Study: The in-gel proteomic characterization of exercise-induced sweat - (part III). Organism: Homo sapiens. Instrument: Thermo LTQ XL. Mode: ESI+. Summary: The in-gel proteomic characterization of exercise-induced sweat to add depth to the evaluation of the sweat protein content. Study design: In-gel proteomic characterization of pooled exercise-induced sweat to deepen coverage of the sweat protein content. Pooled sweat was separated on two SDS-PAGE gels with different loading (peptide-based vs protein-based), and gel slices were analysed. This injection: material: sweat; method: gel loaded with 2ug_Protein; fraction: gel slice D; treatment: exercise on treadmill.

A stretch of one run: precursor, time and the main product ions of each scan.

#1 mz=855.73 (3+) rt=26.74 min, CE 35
# Abundant
838.47,965.52,966.25,1001.31,1081.16,1081.99
# Less abundant
618.29,783.40,810.33,811.17,835.37,837.40,839.49,844.23,956.81,1002.28,1072.41,1174.31

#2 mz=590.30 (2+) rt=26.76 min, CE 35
# Abundant
265.10,293.12,303.23,404.21,422.21,517.36,535.23,571.69,572.65,581.65,644.94,645.54,663.38,758.43,776.37,887.56
# Less abundant
232.17,948.57

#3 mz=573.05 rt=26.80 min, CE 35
# Abundant
209.96,554.30,555.19,556.13,563.68
# Less abundant
178.09,254.99,403.98,421.01,459.11,551.23
# Low abundance
256.11,526.57,536.57,537.32,538.26,542.50,550.18

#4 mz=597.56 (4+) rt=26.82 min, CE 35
# Abundant
580.06,720.96
# Less abundant
419.94,511.90,578.96,581.07,683.61,721.59,762.12,767.28
# Low abundance
200.14,228.12,354.02,589.33,715.02,718.74,768.13,855.57

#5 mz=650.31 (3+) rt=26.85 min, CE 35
# Abundant
580.95,632.15,633.10,638.67,702.94,771.32,797.06,852.45,861.47
# Less abundant
586.36,603.27,621.33,631.19,640.75,664.99,829.44,846.59,862.18

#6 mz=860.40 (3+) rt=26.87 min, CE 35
# Abundant
842.36,965.24,965.91,1001.20,1088.24
# Less abundant
632.33,650.14,731.44,732.43,787.95,791.06,810.89,816.67,817.67,841.26,843.38,851.11,1088.98

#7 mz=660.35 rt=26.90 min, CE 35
# Abundant
452.11,470.17,488.20,642.25
# Less abundant
260.14,383.11,434.16,442.39,460.27,530.53,581.08,624.37,637.38,638.25,641.16,643.18,650.64
# Low abundance
531.40

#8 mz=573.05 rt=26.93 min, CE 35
# Abundant
209.99,554.64,555.44,556.10
# Less abundant
177.97,255.17,256.18,404.03,421.06,457.50,458.95,527.02,537.22,538.28,550.35,562.39,563.55,564.25

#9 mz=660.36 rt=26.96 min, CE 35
# Abundant
452.14,470.19,488.31,642.38
# Less abundant
338.97,434.12,442.19,460.39,580.36,585.18,637.91,641.55,643.34,650.13,650.78
# Low abundance
529.97,616.15,624.32

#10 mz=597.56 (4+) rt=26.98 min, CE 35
# Abundant
580.14,721.16
# Less abundant
420.13,432.32,511.80,531.38,579.19,581.25,589.13,683.44,720.55,762.32,767.10
# Low abundance
200.21,659.55,715.05,767.80,901.64

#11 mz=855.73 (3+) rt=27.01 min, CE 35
# Abundant
838.28,965.76,966.65,1001.82,1081.29
# Less abundant
618.13,636.26,783.62,810.07,811.14,812.41,837.09,839.75,956.97,1000.95,1082.16,1174.29
# Low abundance
843.96

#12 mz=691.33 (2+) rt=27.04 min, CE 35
# Abundant
599.52,673.70,674.40,682.18,682.96,919.36,939.51,1068.55,1178.42,1197.64
# Less abundant
315.21,575.49,590.54,673.09,852.48,1069.60,1179.44,1198.56

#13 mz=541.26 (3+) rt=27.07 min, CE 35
# Abundant
529.78,682.30,690.84,691.46
# Less abundant
241.99,419.74,432.91,497.65,503.71,505.06,523.09,523.82,532.90,626.80,681.55,683.05,746.40,864.60

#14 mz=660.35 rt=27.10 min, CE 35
# Abundant
452.29,470.13,488.20,641.63,642.51
# Less abundant
338.93,423.95,434.16,460.18,580.39,629.45,638.15,643.39,650.84
# Low abundance
442.16,599.23,622.39,623.80

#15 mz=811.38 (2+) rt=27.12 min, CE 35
# Abundant
524.40,682.30,696.39,792.65,793.67,794.52,838.49,1008.58
# Less abundant
475.40,604.34,690.68,751.43,756.42,767.45,801.59,1009.49,1123.61,1252.58

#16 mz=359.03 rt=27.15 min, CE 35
# Abundant
341.02
# Less abundant
175.16,187.16,268.13,269.01,270.04,270.98,324.24,327.07,340.18,342.08
# Low abundance
212.03,254.21,312.93,314.92,323.23,331.10,343.07

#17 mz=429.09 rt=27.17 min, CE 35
# Abundant
341.03
# Less abundant
358.61,410.97,419.73,420.36
# Low abundance
319.01,410.17

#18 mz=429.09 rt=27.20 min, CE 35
# Abundant
341.01
# Less abundant
318.89,358.31,410.48,419.95
# Low abundance
359.03,411.27

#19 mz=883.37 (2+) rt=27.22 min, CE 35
# Abundant
580.33,637.35,708.30,722.93,757.61,765.47,766.59,836.46,865.68,912.52,999.52,1056.64,1111.39,1113.53,1170.64,1227.71,1284.73
# Less abundant
1429.64

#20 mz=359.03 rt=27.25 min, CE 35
# Abundant
340.31,341.10
# Less abundant
175.13,187.03,268.05,269.22,270.09,271.00,315.20,323.24,324.26,327.00,331.06,342.15
# Low abundance
254.19,286.88,342.98,344.97

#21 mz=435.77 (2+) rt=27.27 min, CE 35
# Abundant
417.08,417.97,426.60,743.53,744.56
# Less abundant
322.07,323.01,427.38,472.40,672.47
# Low abundance
324.86,378.59,399.44,400.16,407.15,420.69,673.41,725.53

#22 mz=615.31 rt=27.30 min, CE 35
# Abundant
403.23,597.31,598.31
# Less abundant
448.98,455.29,501.10,596.26,602.70,605.30,606.03
# Low abundance
324.33,385.34,441.30,555.23,569.16,571.25,578.83,585.06

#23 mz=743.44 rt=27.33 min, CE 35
# Abundant
255.21,699.49,724.99,725.59
# Less abundant
272.21,320.08,337.15,385.38,436.26,454.32,472.40,571.47,664.38,681.45,707.44,708.43,713.33,726.46

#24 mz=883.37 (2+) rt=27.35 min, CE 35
# Abundant
580.24,637.44,708.56,723.05,757.65,765.55,766.55,865.56,912.42,999.45,1056.62,1111.44,1113.63,1170.60,1227.78,1284.69
# Less abundant
523.45,1093.49

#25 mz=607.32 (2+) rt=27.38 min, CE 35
# Abundant
272.27,448.91,457.88,514.47,588.58,589.28,590.20,597.74,598.83,786.44,914.57,915.61,942.54
# Less abundant
385.27,584.98,729.61,812.48,897.54

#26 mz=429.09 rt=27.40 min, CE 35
# Abundant
341.04
# Less abundant
318.95,358.53,410.23,411.16,419.72,420.45

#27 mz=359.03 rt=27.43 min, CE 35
# Abundant
340.17,341.06
# Less abundant
175.03,187.02,268.05,269.03,270.11,271.03,286.84,288.11,315.07,324.20,327.02,342.13
# Low abundance
313.15,331.13,343.06,358.87

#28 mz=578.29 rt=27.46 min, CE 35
# Abundant
269.13,404.16,415.13,432.12,450.24,543.35,560.24,561.33
# Less abundant
310.25,387.21,407.25,424.20,481.31,491.25,542.33,568.48
# Low abundance
405.19,433.24

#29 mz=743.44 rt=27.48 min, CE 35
# Abundant
255.10,699.46,725.44
# Less abundant
254.42,272.21,320.10,337.22,385.27,436.19,454.23,472.46,571.57,664.42,681.50,708.72,713.62,724.73,726.41

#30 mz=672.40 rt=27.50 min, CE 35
# Abundant
255.24,628.45,654.44
# Less abundant
270.21,272.33,365.35,385.19,472.39,501.46,593.49,611.42,637.27,642.32,653.28,655.51,662.69,663.74
# Low abundance
557.76

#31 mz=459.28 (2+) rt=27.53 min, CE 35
# Abundant
227.00,578.40,691.39
# Less abundant
295.14,340.18,346.38,440.62,441.37,442.26
# Low abundance
199.13,339.18,365.14,422.96,450.13

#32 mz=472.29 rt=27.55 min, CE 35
# Abundant
255.23,272.27,454.22
# Less abundant
140.12,158.16,175.13,212.09,254.36,280.23,436.21,437.22,442.34,455.23,463.09
# Low abundance
157.35,195.23,393.35,426.35

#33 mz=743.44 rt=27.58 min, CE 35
# Abundant
255.19,699.48,725.45
# Less abundant
254.44,272.06,320.14,337.04,355.03,368.20,436.23,454.19,472.38,571.49,664.61,681.50,707.59,713.53,726.56

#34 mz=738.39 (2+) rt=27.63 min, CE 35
# Abundant
248.19,359.30,376.27,489.30,588.36,608.33,715.50,716.57,721.09,830.66,958.51,970.45,987.46,1083.42,1086.62,1100.64,1215.75,1228.66

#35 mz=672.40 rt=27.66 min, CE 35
# Abundant
255.04,628.62,654.49
# Less abundant
270.34,272.29,365.47,593.44,610.49,628.02,636.28,637.35,641.78,642.52,653.58,655.47,657.41,662.77,663.75

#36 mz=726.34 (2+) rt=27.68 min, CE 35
# Abundant
557.41,609.51,612.02,625.54,699.86,707.64,708.53,717.52,846.65,895.23,975.69,1104.61,1164.28
# Less abundant
288.21,680.52,696.06,706.34,716.57

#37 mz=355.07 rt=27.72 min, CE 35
# Abundant
267.00
# Less abundant
284.84
# Low abundance
337.12,339.11

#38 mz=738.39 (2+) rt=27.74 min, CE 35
# Abundant
359.29,376.30,489.38,588.37,608.27,646.34,709.36,715.74,716.69,720.98,830.52,958.59,970.47,987.47,1083.52,1086.79,1100.52,1228.61

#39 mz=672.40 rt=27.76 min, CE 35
# Abundant
255.15,628.47,654.52
# Less abundant
212.10,270.11,272.20,365.45,385.39,593.45,611.53,614.27,626.22,636.54,637.45,650.34,653.79,655.47,662.71

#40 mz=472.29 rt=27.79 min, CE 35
# Abundant
255.10,272.13,442.36,454.30
# Less abundant
140.14,158.02,175.05,212.22,254.22,280.07,436.21,453.60,455.35
# Low abundance
385.37,425.77,437.34,462.84,463.73

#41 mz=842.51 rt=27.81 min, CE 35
# Abundant
436.13,535.28,553.29,798.66,824.58,825.60
# Less abundant
255.14,272.13,454.24,472.34,571.33,672.60,780.67,797.93,800.36,806.46,812.44,823.20

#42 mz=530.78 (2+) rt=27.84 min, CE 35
# Abundant
505.27,733.44,846.49
# Less abundant
187.16,214.96,390.25,423.70,443.27,512.17,513.24,514.46,522.06,556.27,618.36,847.55
# Low abundance
328.19,521.10,734.48

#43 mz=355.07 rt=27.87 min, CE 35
# Abundant
267.02
# Less abundant
284.97,337.07
# Low abundance
339.20

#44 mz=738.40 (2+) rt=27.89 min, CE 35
# Abundant
248.22,358.23,376.25,489.32,588.41,608.71,720.21,721.23,729.38,830.55,958.62,970.52,987.44,1086.71,1087.59,1100.57,1228.52,1229.51

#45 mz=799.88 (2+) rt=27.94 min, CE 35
# Abundant
596.41,683.39,684.47,699.92,700.59,781.77,782.54
# Less abundant
539.06,643.31,690.94,743.52,767.88,778.63,867.48,898.28,1027.48,1028.60,1285.52

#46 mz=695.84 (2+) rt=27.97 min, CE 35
# Abundant
662.47,678.14,686.94,862.48,925.14
# Less abundant
462.41,581.13,591.42,611.13,677.38,683.17,686.27,764.58,775.46,911.55,925.86,933.54,1062.57

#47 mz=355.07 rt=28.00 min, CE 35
# Abundant
266.93
# Less abundant
284.95,337.11
# Low abundance
339.05

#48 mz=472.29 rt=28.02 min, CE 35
# Abundant
254.99,272.09,454.46
# Less abundant
140.13,158.12,175.10,212.07,280.20,426.17,437.13,442.36,453.73,455.40,462.92,463.63
# Low abundance
157.32,430.37,452.00

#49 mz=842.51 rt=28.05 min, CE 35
# Abundant
436.22,535.42,553.13,798.65,812.56,820.69,823.67,824.63
# Less abundant
255.16,272.27,353.04,454.12,472.48,571.47,764.57,798.01,819.75,825.83

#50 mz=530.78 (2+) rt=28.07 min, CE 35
# Abundant
187.16,505.28,512.18,513.25,522.01,733.40,846.53
# Less abundant
214.59,215.23,328.06,423.83,443.20,502.29,520.98,618.41,637.01,734.41,847.48

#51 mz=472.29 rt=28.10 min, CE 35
# Abundant
175.07,255.13,272.13,454.30
# Less abundant
140.08,158.11,212.26,254.18,280.27,437.52,442.39,453.69,455.25
# Low abundance
385.15,426.23,430.18,435.80,463.82

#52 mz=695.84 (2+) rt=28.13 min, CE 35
# Abundant
591.44,662.38,678.18,686.90,925.27
# Less abundant
462.16,611.17,663.49,677.49,679.29,683.31,764.64,775.55,838.32,862.52,881.78,933.53,1062.70

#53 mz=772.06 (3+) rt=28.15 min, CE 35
# Abundant
507.77,601.41,641.72,650.91,739.85,753.28,754.27,1014.70,1300.47
# Less abundant
657.75,699.03,730.99,733.81,740.70,750.52,755.50,756.30,1084.65

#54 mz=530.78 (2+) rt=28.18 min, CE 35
# Abundant
215.01,423.76,505.25,512.19,513.25,521.71,733.48,846.51
# Less abundant
187.03,328.05,494.15,495.07,502.07,502.69,514.34,520.71,618.39,847.52

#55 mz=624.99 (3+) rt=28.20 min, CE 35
# Abundant
521.91,578.37,607.21,710.48
# Less abundant
337.09,413.39,436.07,543.79,549.71,597.54,599.06,606.22,608.29,613.17,615.52,700.29,760.12,795.51

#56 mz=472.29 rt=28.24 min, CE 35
# Abundant
255.06,272.16,454.22
# Less abundant
140.00,158.07,175.17,212.13,436.07,442.34,455.29
# Low abundance
280.21,393.33,425.36,426.20,437.20,452.04,453.54,463.09

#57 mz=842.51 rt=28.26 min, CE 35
# Abundant
436.19,553.26,798.57,824.52,825.48
# Less abundant
255.21,272.33,306.32,353.22,454.15,472.43,535.27,571.56,780.53,800.75,812.66,820.63,833.29

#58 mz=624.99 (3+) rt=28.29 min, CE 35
# Abundant
436.19,521.98,543.60,578.43,606.62,607.44,613.19,710.47
# Less abundant
337.19,408.06,549.70,599.25,605.87,615.30,616.05,700.40,760.03,795.23

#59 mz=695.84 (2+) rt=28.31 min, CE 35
# Abundant
611.18,662.47,678.11,686.81,925.30
# Less abundant
591.33,605.41,611.90,617.33,677.25,683.15,764.48,838.12,862.54,881.52,915.60,926.29,933.61

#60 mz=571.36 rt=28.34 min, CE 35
# Abundant
255.26,553.29,554.44
# Less abundant
212.05,254.36,272.07,354.39,368.18,385.23,420.27,525.31,532.49,535.36,540.98,541.62,559.41,562.15,563.11
